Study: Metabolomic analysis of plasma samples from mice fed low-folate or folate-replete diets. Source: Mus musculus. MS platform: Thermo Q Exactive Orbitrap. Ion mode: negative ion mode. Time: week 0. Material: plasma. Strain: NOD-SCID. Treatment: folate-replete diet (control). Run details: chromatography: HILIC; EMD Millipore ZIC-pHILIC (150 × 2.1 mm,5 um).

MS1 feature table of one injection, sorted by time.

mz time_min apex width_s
258.992 14.72 6.1e4 18
95.980 14.83 1.8e5 27
78.959 14.85 5.4e4 33
238.128 14.87 5.0e4 286
236.106 14.89 5.9e4 285
95.980 15.03 1.9e5 5
276.932 15.03 9.1e4 190
117.929 15.03 4.9e4 89
116.929 15.09 4.4e5 24
194.940 15.09 1.3e5 189
358.881 15.09 7.9e4 176
140.966 15.09 4.7e4 195
298.914 15.13 1.1e5 192
139.007 15.17 1.3e5 49
80.965 15.19 2.5e5 38
114.936 15.21 7.9e4 51
94.993 15.23 9.8e4 45
206.047 15.25 8.3e4 198
114.933 15.29 1.0e5 11
116.929 15.35 3.3e5 18
165.093 15.43 7.4e4 320
139.007 15.53 1.9e5 24
280.904 15.55 7.9e4 194
134.961 15.55 4.0e4 151
114.936 15.57 8.7e4 121
78.959 15.64 4.9e4 22
116.929 15.72 2.8e5 32
95.980 15.72 1.9e5 89
336.899 15.74 1.8e5 147
272.884 15.74 1.2e5 136
195.906 15.74 1.0e5 148
370.870 15.74 6.9e4 87
484.881 15.76 7.4e4 23
396.866 15.76 4.7e4 32
282.856 15.78 1.1e5 17
293.892 15.78 6.2e4 103
260.874 15.80 2.5e5 19
406.903 15.80 2.3e5 109
118.942 15.80 4.0e4 21
318.859 15.82 1.4e5 17
254.982 15.82 1.3e5 13
158.926 15.82 9.5e4 17
380.864 15.82 5.1e4 125
78.959 15.86 4.8e4 9
286.913 15.92 5.9e4 102
335.903 15.92 4.4e4 137
467.142 15.92 4.0e4 74
139.007 15.94 2.4e5 22
125.900 15.94 1.2e5 112
78.959 15.94 4.8e4 7
80.965 15.96 2.3e5 6
208.935 15.98 9.2e4 113
135.945 16.06 4.7e4 129
94.993 16.08 1.2e5 5
265.148 16.10 4.6e4 140
80.965 16.14 2.4e5 55
78.959 16.18 4.6e4 72
294.889 16.22 4.3e4 118
198.955 16.24 1.7e5 312
139.007 16.28 2.4e5 30
292.892 16.30 2.9e5 151
392.865 16.30 6.4e4 160
310.903 16.32 1.7e5 143
156.955 16.32 8.0e4 189
90.972 16.42 1.4e5 321
174.955 16.45 2.6e5 172
156.944 16.45 1.8e5 191
220.937 16.45 7.2e4 201
196.867 16.45 6.7e4 148
232.977 16.47 3.2e5 18
233.925 16.47 1.6e5 153
174.963 16.47 5.2e4 175
234.922 16.53 9.3e4 158
212.835 16.53 4.2e4 127
139.007 16.55 2.3e5 19
328.926 16.57 1.6e5 192
155.947 16.59 1.7e5 191
173.958 16.67 3.6e5 177
314.887 16.67 1.1e5 171
414.846 16.67 5.1e4 154
94.993 16.69 1.3e5 36
154.960 16.73 7.3e4 185
250.948 16.83 1.1e5 191
214.833 16.83 4.4e4 138
170.997 16.97 2.2e5 150
95.980 16.99 1.8e5 25
94.993 16.99 1.6e5 23
139.007 17.01 1.9e5 7
80.965 17.05 2.3e5 10
172.970 17.05 6.6e4 171
76.970 17.09 3.9e5 117
254.920 17.09 7.5e4 123
122.968 17.11 1.6e5 144
80.965 17.13 2.4e5 17
93.001 17.13 4.3e4 313
139.007 17.23 1.8e5 10
95.980 17.27 1.8e5 23
320.896 17.29 7.4e4 193
139.007 17.36 1.7e5 22
354.880 17.36 4.4e4 89
224.916 17.40 4.3e4 113
222.916 17.44 1.2e5 185
100.986 17.46 1.7e5 100
205.833 17.46 4.6e4 114
125.900 17.50 1.0e5 25
122.968 17.52 2.1e5 24
312.012 17.52 7.8e4 107
376.862 17.52 4.8e4 39
178.935 17.52 4.2e4 52
180.959 17.54 9.3e4 189
246.930 17.58 8.6e4 69
310.878 17.60 1.1e5 27
262.908 17.60 7.6e4 74
328.880 17.60 5.5e4 46
377.984 17.60 5.2e4 47
350.871 17.62 1.1e5 8
417.976 17.62 5.0e4 16
169.099 17.64 1.0e5 248
416.843 17.64 7.3e4 10
434.857 17.64 6.2e4 7
394.852 17.64 4.8e4 10
456.835 17.66 5.6e4 7
540.821 17.66 5.2e4 7
331.895 17.66 5.0e4 7
356.886 17.66 4.8e4 8
344.878 17.66 4.7e4 10
397.861 17.66 4.6e4 5
450.843 17.66 4.3e4 6
646.788 17.66 4.1e4 6
474.849 17.66 4.0e4 6
364.874 17.66 4.0e4 5
291.896 17.66 3.9e4 8
384.877 17.68 1.1e5 8
408.856 17.68 6.6e4 10
417.862 17.68 6.2e4 7
336.889 17.68 5.4e4 6
351.891 17.68 4.7e4 6
409.868 17.68 4.5e4 8
80.965 17.70 2.6e5 89
125.900 17.70 1.6e5 12
746.750 17.70 5.9e4 7
127.898 17.70 5.6e4 142
355.874 17.70 4.6e4 5
389.871 17.70 4.6e4 6
640.783 17.70 4.5e4 7
203.835 17.70 4.3e4 120
673.770 17.70 4.0e4 6
123.902 17.72 3.8e5 144
852.718 17.72 6.6e4 5
841.724 17.72 4.8e4 6
799.732 17.72 4.7e4 6
735.755 17.72 4.4e4 6
894.704 17.72 4.2e4 5
95.980 17.78 1.9e5 129
114.936 17.80 1.1e5 86
931.195 17.80 9.4e4 6
767.753 17.82 1.1e5 8
560.819 17.85 2.6e5 10
98.025 17.85 1.1e5 6
158.989 17.85 9.1e4 8
188.956 17.85 8.2e4 6
171.961 17.87 4.3e5 14
91.639 17.87 2.7e5 7
296.919 17.87 2.1e5 7
468.856 17.87 1.4e5 12
898.211 17.87 1.3e5 20
124.002 17.87 1.2e5 20
162.967 17.89 4.6e5 14
228.942 17.89 4.0e5 18
313.918 17.89 3.8e5 20
182.989 17.89 3.3e5 20
873.384 17.89 3.2e5 15
343.897 17.89 2.3e5 16
237.933 17.89 1.9e5 16
167.961 17.89 1.9e5 16
79.865 17.89 1.7e5 10
983.677 17.89 1.7e5 20
99.006 17.89 1.6e5 16
185.972 17.89 1.5e5 21
401.080 17.89 1.1e5 13
865.727 17.89 1.1e5 14
161.952 17.89 1.0e5 15
335.058 17.89 1.0e5 15
103.412 17.89 1.0e5 16
878.714 17.89 9.7e4 25
122.931 17.89 9.7e4 17
162.984 17.89 8.5e4 10
246.898 17.89 8.1e4 22
294.768 17.89 7.4e4 22
85.030 17.89 6.6e4 13
970.689 17.91 4.3e5 16
480.854 17.91 4.2e5 12
560.318 17.91 3.6e5 10
482.872 17.91 3.4e5 14
389.878 17.91 3.3e5 6
686.281 17.91 2.8e5 12
454.352 17.91 1.7e5 10
103.414 17.91 1.6e5 15
845.229 17.91 1.5e5 18
522.864 17.91 1.4e5 16
